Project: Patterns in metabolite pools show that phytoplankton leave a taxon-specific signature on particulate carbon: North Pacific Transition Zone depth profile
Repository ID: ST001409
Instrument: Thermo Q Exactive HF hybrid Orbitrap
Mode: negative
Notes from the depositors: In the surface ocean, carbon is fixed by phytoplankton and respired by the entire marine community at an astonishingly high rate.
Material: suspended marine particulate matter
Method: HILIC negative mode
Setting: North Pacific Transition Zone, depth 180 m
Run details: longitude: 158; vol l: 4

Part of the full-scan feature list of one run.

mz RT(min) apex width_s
114.019 0.08 4.6e5 4
88.987 0.08 3.4e5 4
85.999 0.08 3.2e5 3
140.046 0.08 3.0e5 4
100.039 0.08 3.0e5 4
185.082 0.08 2.7e5 5
112.039 0.08 2.6e5 4
87.019 0.08 2.3e5 4
112.003 0.08 2.2e5 3
110.024 0.08 2.1e5 4
154.062 0.08 1.9e5 4
84.950 0.08 1.8e5 4
165.041 0.08 1.5e5 5
126.030 0.08 1.3e5 3
183.067 0.08 1.3e5 6
169.051 0.08 1.2e5 4
155.035 0.08 1.1e5 4
126.055 0.08 9.3e4 5
102.019 0.08 8.7e4 4
172.007 0.08 7.4e4 4
145.983 0.13 3.4e5 15
312.012 0.15 4.7e5 17
96.911 0.15 4.6e5 5
250.037 0.15 4.4e5 3
94.913 0.15 4.4e5 6
88.003 0.15 4.3e5 6
82.040 0.15 3.5e5 5
194.906 0.15 3.5e5 13
68.013 0.15 3.4e5 5
84.990 0.15 2.9e5 7
61.027 0.16 4.0e5 16
124.001 0.18 3.0e5 24
162.893 0.18 1.8e5 10
227.621 0.20 3.2e5 21
377.984 0.20 3.0e5 15
129.091 0.20 2.4e5 45
60.978 0.20 2.2e5 36
158.911 0.21 2.1e5 34
199.170 0.21 1.8e5 11
101.035 0.23 1.5e5 11
129.055 0.24 2.2e5 13
102.055 0.26 2.4e5 68
60.967 0.28 4.7e5 5
160.911 0.29 2.2e5 12
226.054 0.29 1.5e5 12
125.899 0.31 2.7e5 17
61.009 0.31 2.5e5 23
213.073 0.31 1.6e5 12
154.087 0.31 1.3e5 6
426.839 0.34 1.5e5 10
137.940 0.34 1.2e5 5
61.004 0.38 2.5e5 6
138.019 0.38 1.4e5 9
143.034 0.40 1.7e5 56
107.035 0.43 4.8e5 7
60.957 0.45 3.0e5 10
91.029 0.45 2.8e5 11
100.039 0.45 1.9e5 40
72.992 0.45 1.7e5 11
81.045 0.45 1.7e5 18
84.008 0.46 3.8e5 56
227.613 0.46 2.7e5 22
249.971 0.46 1.6e5 28
158.008 0.46 1.3e5 12
157.015 0.48 1.7e5 21
61.009 0.49 1.9e5 18
157.050 0.49 1.3e5 26
123.056 0.51 1.7e5 20
72.008 0.51 1.7e5 7
82.960 0.51 1.3e5 5
238.109 0.54 1.3e5 16
124.051 0.56 1.5e5 9
104.042 0.56 9.4e4 7
60.974 0.57 2.3e5 17
61.008 0.57 2.2e5 32
199.170 0.60 9.9e4 9
61.027 0.63 4.0e5 45
367.883 0.63 1.7e5 14
117.091 0.63 1.4e5 6
125.899 0.65 2.3e5 18
347.887 0.65 1.5e5 7
169.098 0.68 1.8e5 25
76.969 0.71 1.4e5 7
107.035 0.73 4.5e5 5
132.056 0.73 2.3e5 6
268.925 0.74 1.6e5 10
227.605 0.76 2.5e5 17
60.974 0.77 1.9e5 6
238.109 0.77 1.7e5 8
144.975 0.82 4.7e5 33
227.202 0.83 1.6e5 72
158.911 0.85 1.6e5 11
137.940 0.88 1.2e5 8
134.894 0.91 1.3e5 4
89.023 0.91 1.3e5 12
60.957 0.94 2.7e5 10
199.170 0.96 1.4e5 15
61.027 0.97 3.8e5 50
82.040 0.99 4.5e5 5
124.051 0.99 3.0e5 8
98.024 0.99 2.1e5 13
123.055 0.99 2.1e5 14
81.045 0.99 2.0e5 8
114.019 0.99 1.4e5 12
60.957 1.00 3.6e5 32
227.599 1.00 2.4e5 18
346.873 1.00 1.9e5 52
426.839 1.00 1.9e5 33
72.992 1.02 1.4e5 10
134.894 1.04 1.5e5 7
61.003 1.07 4.2e5 27
214.081 1.07 1.1e5 13
216.831 1.07 9.4e4 10
227.595 1.10 2.5e5 27
381.204 1.10 2.2e5 71
249.970 1.10 1.4e5 18
61.027 1.11 3.9e5 10
348.870 1.11 1.2e5 18
60.979 1.13 2.1e5 4
213.073 1.13 1.5e5 25
61.009 1.14 2.3e5 44
95.979 1.16 1.2e5 6
157.015 1.17 1.7e5 22
137.940 1.17 1.4e5 7
89.023 1.22 1.3e5 10
205.867 1.25 3.2e5 90
61.010 1.27 2.3e5 23
132.056 1.27 2.1e5 6
138.019 1.28 1.3e5 14
426.839 1.31 2.1e5 14
377.984 1.31 1.6e5 21
117.091 1.33 1.2e5 27
114.019 1.33 1.0e5 8
158.911 1.34 1.7e5 24
61.036 1.37 3.4e5 45
95.979 1.39 1.2e5 9
348.870 1.39 9.8e4 7
238.109 1.40 1.8e5 41
91.029 1.45 4.2e5 10
124.051 1.45 1.5e5 17
134.894 1.45 1.1e5 14
213.073 1.48 1.2e5 15
151.039 1.48 1.2e5 13
60.974 1.50 1.5e5 19
81.045 1.51 1.5e5 5
256.087 1.51 1.5e5 19
110.024 1.51 1.1e5 13
130.930 1.53 1.4e5 36
227.589 1.54 2.2e5 21
165.040 1.54 2.0e5 10
294.904 1.54 1.5e5 6
203.869 1.56 3.4e5 62
61.010 1.56 1.8e5 5
78.918 1.56 1.7e5 17
226.054 1.56 1.3e5 13
76.969 1.56 1.2e5 9
336.224 1.57 2.0e5 9
99.925 1.59 1.2e5 7
338.239 1.61 4.8e5 7
293.177 1.61 3.4e5 7
322.244 1.61 2.9e5 7
80.916 1.61 2.1e5 86
89.023 1.61 1.5e5 20
354.234 1.62 4.0e5 13
289.145 1.62 1.9e5 4
249.150 1.62 1.2e5 5
95.979 1.62 1.0e5 6
160.911 1.64 1.8e5 82
352.219 1.65 2.2e5 5
560.877 1.65 1.4e5 17
247.134 1.67 3.3e5 5
185.154 1.67 1.6e5 7
370.229 1.68 2.2e5 11
380.250 1.68 1.7e5 9
118.992 1.68 1.6e5 4
61.027 1.70 3.6e5 4
263.129 1.70 2.4e5 5
382.266 1.73 3.2e5 6
101.023 1.73 1.4e5 16
227.202 1.73 1.4e5 12
154.087 1.73 1.2e5 12
60.957 1.74 3.5e5 13
249.114 1.74 1.9e5 5
165.040 1.76 2.3e5 5
124.051 1.76 1.5e5 8
134.035 1.76 1.4e5 9
98.024 1.76 1.4e5 14
221.118 1.77 2.6e5 6
100.039 1.77 1.5e5 90
227.586 1.79 2.2e5 24
72.992 1.79 1.3e5 12
221.082 1.82 2.0e5 5
158.911 1.82 1.7e5 60
177.092 1.84 1.7e5 5
207.103 1.85 3.2e5 6
61.009 1.88 2.1e5 61
98.024 1.88 1.8e5 6
226.054 1.90 1.3e5 19
223.098 1.90 1.3e5 4
95.979 1.90 1.2e5 6
